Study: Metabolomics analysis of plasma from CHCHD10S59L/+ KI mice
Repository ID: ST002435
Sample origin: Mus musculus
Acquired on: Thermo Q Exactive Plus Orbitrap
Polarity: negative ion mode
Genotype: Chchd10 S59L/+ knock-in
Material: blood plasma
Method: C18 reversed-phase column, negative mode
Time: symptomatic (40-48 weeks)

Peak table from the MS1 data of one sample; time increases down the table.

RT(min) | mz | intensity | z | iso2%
1.55 | 284.026 | 1.5e5 | - | -
1.55 | 141.912 | 1.4e5 | - | -
1.55 | 111.019 | 4.7e5 | - | -
1.55 | 166.995 | 3.4e5 | - | -
1.55 | 155.009 | 2.9e5 | - | -
1.55 | 319.036 | 2.3e5 | - | -
1.55 | 360.100 | 1.8e5 | - | -
1.55 | 321.016 | 1.6e5 | - | -
1.55 | 437.943 | 1.5e5 | - | -
1.55 | 309.850 | 1.5e5 | - | -
1.55 | 236.930 | 1.4e5 | - | -
1.56 | 99.925 | 6.2e5 | - | -
1.56 | 352.854 | 3.3e5 | - | -
1.56 | 164.927 | 1.6e5 | - | -
1.56 | 264.981 | 1.6e5 | - | -
1.56 | 254.952 | 1.5e5 | - | -
1.56 | 124.893 | 1.4e5 | - | -
1.56 | 275.010 | 6.2e5 | - | -
1.56 | 290.930 | 1.9e5 | - | -
1.56 | 288.121 | 1.7e5 | - | -
1.56 | 292.927 | 1.7e5 | - | -
1.56 | 217.952 | 1.5e5 | - | -
1.58 | 269.880 | 6.8e5 | - | -
1.58 | 244.940 | 5.4e5 | - | -
1.58 | 200.949 | 2.8e5 | - | -
1.58 | 277.843 | 3.6e5 | - | -
1.59 | 133.050 | 4.1e5 | - | -
1.59 | 117.018 | 2.7e5 | - | -
1.59 | 343.948 | 3.0e5 | - | -
1.60 | 228.968 | 2.5e5 | - | -
1.60 | 295.894 | 2.8e5 | - | -
1.60 | 308.099 | 2.3e5 | - | -
1.60 | 200.805 | 2.3e5 | - | -
1.60 | 127.995 | 2.2e5 | - | -
1.60 | 102.027 | 1.9e5 | - | -
1.60 | 267.954 | 1.6e5 | - | -
1.60 | 71.012 | 7.5e5 | - | -
1.60 | 307.853 | 5.4e5 | - | -
1.60 | 252.900 | 4.5e5 | - | -
1.60 | 345.966 | 4.3e5 | - | -
